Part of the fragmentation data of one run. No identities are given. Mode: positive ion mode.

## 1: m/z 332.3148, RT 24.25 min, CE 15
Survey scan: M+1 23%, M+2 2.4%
91.050 | 20 / 92.054 | 2 / 157.997 | 1 / 240.256 | 53 / 241.257 | 4 / 241.263 | 3 / 267.959 | 4 / 327.116 | 1 / 328.387 | 1 / 332.314 | 100

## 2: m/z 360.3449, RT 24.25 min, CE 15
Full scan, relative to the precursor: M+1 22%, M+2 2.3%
91.050 | 24 / 105.014 | 3 / 119.080 | 7 / 246.867 | 3 / 268.284 | 33 / 270.291 | 9 / 285.054 | 3 / 299.968 | 3 / 328.949 | 3 / 360.345 | 100

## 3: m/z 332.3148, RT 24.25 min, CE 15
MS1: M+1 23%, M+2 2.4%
58.063 | 1 / 91.050 | 21 / 119.081 | 2 / 160.169 | 1 / 223.145 | 1 / 240.257 | 48 / 241.260 | 7 / 241.266 | 2 / 242.265 | 2 / 332.315 | 100

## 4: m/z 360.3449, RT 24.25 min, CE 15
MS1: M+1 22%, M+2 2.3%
58.061 | 4 / 91.051 | 8 / 119.080 | 8 / 134.094 | 2 / 253.162 | 2 / 268.285 | 25 / 268.826 | 3 / 269.121 | 2 / 269.294 | 9 / 360.345 | 100

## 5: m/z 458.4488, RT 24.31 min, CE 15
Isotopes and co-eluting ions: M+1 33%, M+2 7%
212.225 | 24 / 212.231 | 7 / 213.235 | 8 / 226.893 | 6 / 228.988 | 7 / 366.391 | 41 / 367.393 | 12 / 447.721 | 7 / 451.899 | 7 / 458.449 | 100

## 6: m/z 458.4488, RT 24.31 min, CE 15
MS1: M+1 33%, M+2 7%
198.210 | 12 / 198.217 | 6 / 212.225 | 18 / 212.232 | 18 / 213.228 | 9 / 222.767 | 9 / 366.389 | 30 / 367.392 | 15 / 367.401 | 7 / 458.452 | 100

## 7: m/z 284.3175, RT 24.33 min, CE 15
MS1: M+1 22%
90.085 | 6 / 140.035 | 7 / 180.028 | 8 / 212.124 | 9 / 240.786 | 12 / 243.253 | 6 / 271.785 | 10 / 274.111 | 13 / 278.207 | 11 / 284.317 | 100

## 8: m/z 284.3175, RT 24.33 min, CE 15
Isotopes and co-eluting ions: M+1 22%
56.009 | 9 / 59.037 | 7 / 80.889 | 5 / 126.121 | 9 / 159.174 | 5 / 172.888 | 21 / 213.261 | 6 / 218.124 | 7 / 249.866 | 6 / 284.317 | 100

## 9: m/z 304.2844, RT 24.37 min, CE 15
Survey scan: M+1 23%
110.118 | 21 / 131.028 | 23 / 210.236 | 20 / 212.228 | 100 / 216.114 | 20 / 227.878 | 19 / 255.232 | 34 / 266.144 | 32 / 302.159 | 29 / 304.284 | 55

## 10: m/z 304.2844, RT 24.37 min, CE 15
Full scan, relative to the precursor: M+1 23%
122.060 | 21 / 135.157 | 17 / 163.054 | 23 / 168.038 | 11 / 174.001 | 12 / 180.984 | 14 / 212.228 | 39 / 217.172 | 15 / 268.963 | 20 / 304.284 | 100

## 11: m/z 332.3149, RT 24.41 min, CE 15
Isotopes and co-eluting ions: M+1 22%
65.034 | 1 / 91.050 | 25 / 92.055 | 2 / 119.079 | 2 / 217.061 | 1 / 240.257 | 37 / 241.259 | 9 / 280.969 | 1 / 302.250 | 2 / 332.316 | 100

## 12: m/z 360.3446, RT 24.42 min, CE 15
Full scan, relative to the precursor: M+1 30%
91.050 | 12 / 92.054 | 11 / 119.078 | 14 / 191.006 | 8 / 268.287 | 62 / 269.296 | 15 / 311.106 | 7 / 322.778 | 6 / 331.951 | 9 / 360.345 | 100

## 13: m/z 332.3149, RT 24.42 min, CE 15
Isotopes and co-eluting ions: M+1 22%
65.039 | 1 / 91.051 | 18 / 92.054 | 1 / 119.081 | 1 / 212.228 | 1 / 240.258 | 46 / 241.260 | 3 / 241.823 | 1 / 280.827 | 1 / 332.315 | 100

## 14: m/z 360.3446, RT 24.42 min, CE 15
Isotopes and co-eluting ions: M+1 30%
91.049 | 3 / 91.052 | 4 / 92.055 | 5 / 97.095 | 3 / 167.068 | 6 / 217.095 | 4 / 268.285 | 18 / 268.293 | 13 / 276.961 | 5 / 360.346 | 100

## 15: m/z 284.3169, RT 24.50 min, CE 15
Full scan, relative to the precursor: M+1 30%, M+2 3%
166.141 | 8 / 173.878 | 10 / 205.218 | 13 / 210.950 | 11 / 212.825 | 11 / 215.783 | 15 / 241.724 | 9 / 249.894 | 9 / 259.712 | 9 / 284.319 | 100

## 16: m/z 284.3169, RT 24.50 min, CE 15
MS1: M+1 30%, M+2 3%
150.994 | 2 / 182.087 | 3 / 202.815 | 4 / 237.051 | 3 / 244.197 | 6 / 260.235 | 4 / 267.071 | 3 / 284.317 | 100

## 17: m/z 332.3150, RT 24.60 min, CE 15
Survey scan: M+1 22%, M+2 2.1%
66.068 | 14 / 91.051 | 45 / 118.114 | 12 / 134.843 | 10 / 205.928 | 14 / 240.258 | 32 / 241.261 | 20 / 251.239 | 15 / 287.731 | 10 / 332.314 | 100

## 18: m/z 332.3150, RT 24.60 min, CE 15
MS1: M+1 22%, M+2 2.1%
91.051 | 25 / 129.118 | 6 / 240.256 | 75 / 241.256 | 7 / 241.264 | 15 / 241.993 | 12 / 250.270 | 17 / 288.751 | 7 / 293.296 | 6 / 332.315 | 100

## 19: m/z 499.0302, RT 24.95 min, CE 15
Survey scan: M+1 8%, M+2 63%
115.137 | 40 / 147.833 | 45 / 209.195 | 57 / 243.131 | 57 / 343.004 | 43 / 362.689 | 100 / 368.773 | 40 / 394.916 | 73 / 441.123 | 43 / 489.941 | 50

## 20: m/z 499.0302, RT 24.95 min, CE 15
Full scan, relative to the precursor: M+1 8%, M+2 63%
108.067 | 19 / 183.109 | 23 / 198.226 | 43 / 314.229 | 40 / 347.025 | 23 / 352.654 | 28 / 384.652 | 58 / 386.182 | 100 / 452.287 | 18 / 473.318 | 23

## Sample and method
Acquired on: Waters SYNAPT G2-S
